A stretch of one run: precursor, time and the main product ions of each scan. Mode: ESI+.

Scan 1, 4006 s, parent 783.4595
766.3691:56 765.5074:26 764.6625:7 763.7251:5 409.4172:90 408.4296:61 407.4037:100 391.4210:31 390.3933:23 389.4030:37 342.0501:17 341.0079:8 339.9968:17

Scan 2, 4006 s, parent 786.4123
786.4117:15 395.3513:11 313.2728:9 184.0728:100

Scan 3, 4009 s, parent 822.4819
805.8397:13 804.9180:28 803.9644:5 787.8045:8 779.6129:8 766.7536:6 681.7068:7 637.6947:6 633.5853:12 605.6906:100 577.6191:44 551.6532:4 549.5855:61 523.5849:23 521.5914:35 495.4372:54 467.3812:42 184.0776:80

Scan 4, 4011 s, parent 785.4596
768.6309:67 767.9708:100 766.9319:34 766.0911:7 749.7956:7 739.9292:6 727.9023:7 726.8991:6 725.6301:16 683.9243:6 644.6138:6 643.6973:6 410.5022:28 408.4705:87 393.4438:6 392.4240:25 391.4666:81 389.4744:20 342.9614:7 342.0276:26 341.1313:12 340.0876:6 307.2097:4 293.2715:5 184.1104:19

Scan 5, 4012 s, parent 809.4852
792.5835:38 791.7278:95 790.7650:24 774.8015:8 773.8522:16 765.7577:9 753.6055:100 752.6446:23 751.7740:10 750.6077:10 749.5569:12 697.5140:17 683.5266:7 669.6401:13 668.7370:63 667.5974:57 655.6071:9 634.5480:10 633.5770:8 627.5396:7 599.5457:7 571.3191:6 557.3610:8 536.5632:7 535.5192:14 524.6083:8 507.4888:6 487.4814:7 479.4332:7 475.2809:28 453.4511:9 448.3517:8 419.3282:26 417.6995:7 363.2274:15 184.0509:51

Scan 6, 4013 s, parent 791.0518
774.5864:5 773.8120:6 772.7845:4 649.6490:5 606.5986:11 605.5983:100 435.4412:16 417.4650:7 322.0450:7 184.0391:4

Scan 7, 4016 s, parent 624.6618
607.7059:9 606.7308:37 605.7122:18 589.7814:5 357.4219:17 325.3747:9 324.4019:44 323.3922:32 301.3631:7 300.3678:100 268.3386:30 267.3361:32

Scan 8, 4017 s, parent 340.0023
340.0040:100 276.0421:77 263.0110:5 230.0204:6 218.9845:10 196.9827:18 130.9911:91 121.0188:8 105.0238:7 104.0159:4 91.0082:8

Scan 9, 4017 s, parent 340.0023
323.2875:4 321.7700:8 304.1605:6 284.2893:6 276.0301:100 263.0253:22 219.0983:26 130.9915:5 124.0843:5 104.0364:16

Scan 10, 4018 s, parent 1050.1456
527.5847:7 526.5815:57 525.5784:100 524.5751:48

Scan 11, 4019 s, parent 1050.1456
526.3729:36 525.5695:100 524.8767:63

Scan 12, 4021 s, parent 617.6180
599.7057:100 598.9467:6 581.6928:10 571.6782:6 561.5688:10 559.6102:6 547.6155:8 543.6827:4 533.6343:7 519.5821:7 505.6115:6 491.5063:9 477.5261:9 463.5497:8 449.4517:10 435.4653:10 421.4335:10 407.4238:12 393.3932:13 379.4049:8 365.3409:12 351.3337:12 337.3425:10 323.3251:12 309.3166:11 295.3120:10 281.2484:12 267.2513:10 253.2103:9 239.1931:7 225.2014:8 211.1671:6 197.1876:5 179.1713:4 165.1655:4 151.1526:4

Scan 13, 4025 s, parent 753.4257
736.5099:37 735.8215:39 734.9456:14 697.7552:19 696.6948:28 695.7695:7 393.3237:7 392.3848:8 379.3788:100 364.3457:5 340.0306:21

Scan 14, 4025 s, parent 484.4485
428.4734:97 427.4224:100

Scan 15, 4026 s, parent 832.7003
814.9219:7 691.7569:19 524.6268:10 186.0688:8 185.0450:24 184.0119:100

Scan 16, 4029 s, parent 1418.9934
1403.7272:24 1401.6833:26 1400.9476:100 1392.4193:17 1384.1758:17 1375.4326:66 1361.2413:17 1357.7081:16 1356.3447:16 1294.3049:15 1177.3309:16 1172.8197:16 1162.1123:15 1160.9663:14 1152.5889:22 1114.0988:27 1076.9476:15 1043.6779:18 1029.2885:18 1017.6565:13 1004.0435:15 998.0681:22 964.9486:19 955.1892:13 895.7274:45 894.8673:29 892.7999:16 878.7872:18 870.5347:14 763.6119:14 733.4130:14 727.4357:15 663.4279:14 654.7440:15 572.3552:13 506.6172:14

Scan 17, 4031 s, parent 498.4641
498.5830:100 497.9565:11

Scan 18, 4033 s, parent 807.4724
186.0771:11 185.0763:23 184.0728:100

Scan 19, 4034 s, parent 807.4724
790.5714:100 789.9235:33 788.9817:14 751.7672:10 706.3959:6 692.4786:6 678.3284:6 664.3642:5 650.4707:5 636.3677:10 622.2758:9 608.2872:8 594.2330:7 580.2278:7 566.2379:5 524.2476:4 433.4750:13 339.9854:16 186.0575:7 185.0267:16 184.0617:51

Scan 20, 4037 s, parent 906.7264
889.1542:12 503.1219:8 430.0887:7 429.0978:100 358.9998:4 355.0773:50 341.0382:20 281.0491:9 267.0927:5 184.0569:21

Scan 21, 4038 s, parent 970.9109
953.9615:20 953.0685:100 938.9078:12 936.0925:16 935.0179:14 913.0396:29 911.7462:9 910.9969:16 883.1871:7 856.6884:8 825.7675:6 814.9088:12 688.5803:7 687.7140:11 686.6993:9 666.6927:6 664.9855:7 653.5601:7 635.5594:8 630.6085:6 616.6221:9 613.7275:7 607.5236:8 604.6509:7 577.7844:7 575.6307:11 547.6580:18 509.5124:8 493.4153:8 483.4667:9 481.5527:9 467.4092:20 465.3515:19 439.4801:17 437.3828:10 355.3150:13

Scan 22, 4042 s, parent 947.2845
909.0233:6 696.4856:8 599.5061:7 554.0750:6 194.0760:6 193.1579:5 185.8098:7 184.0730:100 100.0732:6

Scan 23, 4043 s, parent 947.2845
930.9784:19 930.0071:100 929.0417:83 912.9836:11 912.0242:37 911.0515:36 900.8602:11 894.8660:38 893.8267:61 891.0382:10 888.9994:19 887.8588:29 884.1361:16 876.9288:22 875.8542:54 866.0428:10 830.7122:12 829.6597:23 793.7050:19 779.8444:12 771.8593:10 769.8515:11 691.7526:10 665.7371:11 650.5913:27 649.5546:66 648.7373:10 647.7113:13 615.6275:12 614.5660:40 613.6035:96 603.6078:16 600.6584:29 599.5681:58 549.5651:17 491.5232:19

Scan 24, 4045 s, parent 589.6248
572.6081:6 571.6077:100 553.6072:8 533.3792:5 505.5200:5 179.1662:4 151.1154:9 137.1294:5

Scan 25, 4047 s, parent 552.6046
535.6647:90 534.6691:100 533.6856:29 496.3648:15

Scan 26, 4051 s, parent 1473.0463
1454.7134:13 1385.2025:18 1216.8055:22 1188.0133:16 1170.9193:15 1008.2932:13 907.5851:14 902.7114:29 900.5662:21 899.6470:27 898.4973:97 897.4694:54 892.3418:26 880.4783:44 879.3652:53 875.3151:17 874.5487:43 873.6055:50 872.5670:100 871.5693:65 870.7439:24 868.7810:24 856.6367:13 854.5304:90 853.5970:100 852.5492:14 851.4941:70 822.2548:13 601.4493:33 600.4992:34 597.4559:13 577.5870:20 576.3013:35 575.4299:27 574.5963:39 547.6454:17

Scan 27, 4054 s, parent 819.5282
802.5297:18 801.8043:8 800.9576:4 634.7069:4 463.4418:100 445.4578:53 322.0175:16

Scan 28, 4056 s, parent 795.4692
778.5724:18 777.8788:23 776.7347:7 739.7148:6 654.5845:6 421.3918:100 403.4332:42 393.4799:4 339.9976:16 184.0636:7

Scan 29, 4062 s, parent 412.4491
412.4526:79 368.4420:7 300.3338:100 284.2961:33 283.3249:52

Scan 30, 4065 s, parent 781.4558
764.5218:29 763.8301:18 762.7667:8 725.9056:7 725.2705:5 407.4368:100 389.3894:37 339.9885:15

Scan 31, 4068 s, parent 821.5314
804.6012:43 803.7292:100 786.9313:4 785.9598:6 779.6685:4 776.0424:6 774.8539:5 765.9617:8 765.3057:6 763.9963:11 762.7091:4 761.8807:6 758.8544:6 743.9610:6 723.7019:6 701.8777:4 680.6665:7 677.5914:4 636.7582:10 597.6124:4 578.7046:4 565.8444:5 547.5115:7 465.5272:67 464.5524:45 463.5497:61 445.4915:34 324.0954:6 322.9698:8 321.1593:5 223.2254:4 184.0584:9

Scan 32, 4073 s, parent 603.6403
585.6340:100 584.8480:7 567.5947:6 561.6093:6 547.5573:5 545.6577:9 529.5953:8 519.5593:7 477.4933:6 435.4213:6 393.3616:5 351.3335:5 321.2891:8 265.2233:28 247.2027:6 193.1743:4 165.1717:6 151.1263:5

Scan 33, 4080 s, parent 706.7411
689.7531:59 688.7855:100 671.8055:7 670.7975:11 661.7712:5 650.7046:4 648.8172:8 646.7932:4 643.7524:5 184.0805:26

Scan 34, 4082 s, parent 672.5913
655.6993:15 654.7823:20 420.3333:100 402.2847:28 330.3816:5 149.9940:12

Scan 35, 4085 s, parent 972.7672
955.0032:6 938.7973:10 858.5684:5 830.7039:13 814.6619:23 813.6761:5 796.6288:18 784.6959:4 770.5692:9 672.5369:6 637.4937:14 609.5117:20 599.5044:4 557.5081:5 511.3586:6 495.4025:9 483.3605:26 467.3622:100 465.3104:10 439.3681:42 438.4416:8 437.3822:16 415.2104:5 399.2758:10 383.2193:23 381.2428:8 355.2339:13 353.2239:15 327.2834:4 227.0313:4

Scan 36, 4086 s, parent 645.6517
627.6449:24 603.6439:12 221.1893:11 207.1744:12 193.1946:11 193.1587:11 191.1791:9 189.1633:12 183.1376:24 179.1788:21 179.1430:16 177.1636:9 175.1475:10 165.1635:31 165.1271:17 163.1478:14 161.1323:11 155.1064:27 151.1477:52 151.1114:14 149.1321:19 141.0907:16 137.1322:85 137.0960:16 135.1165:17 125.1321:24 125.0955:10 123.1165:98 123.0801:12 121.1008:19 113.0593:27 111.1165:49 109.1008:100 107.0852:15 97.1007:56 95.0850:65

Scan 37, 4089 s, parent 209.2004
191.0253:100 167.0615:64 149.0274:93 139.1502:9

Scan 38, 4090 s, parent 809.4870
792.4073:20 435.4747:100 417.5127:47 339.9800:14

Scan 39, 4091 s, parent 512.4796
300.4493:100

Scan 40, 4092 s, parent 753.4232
697.5622:13 641.5032:100 585.4404:32

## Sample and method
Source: Homo sapiens
Instrument: LTQ Orbitrap Velos
Study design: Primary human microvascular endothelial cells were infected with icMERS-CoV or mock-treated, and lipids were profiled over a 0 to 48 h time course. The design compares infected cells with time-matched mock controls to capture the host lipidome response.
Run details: time: 24 h; method: lipidomics, positive mode, HSS T3 column, LTQ Orbitrap Velos; treatment: icMERS-CoV infection; extract: MPLEx chloroform phase (lipids); material: primary human microvascular endothelial cells
Project: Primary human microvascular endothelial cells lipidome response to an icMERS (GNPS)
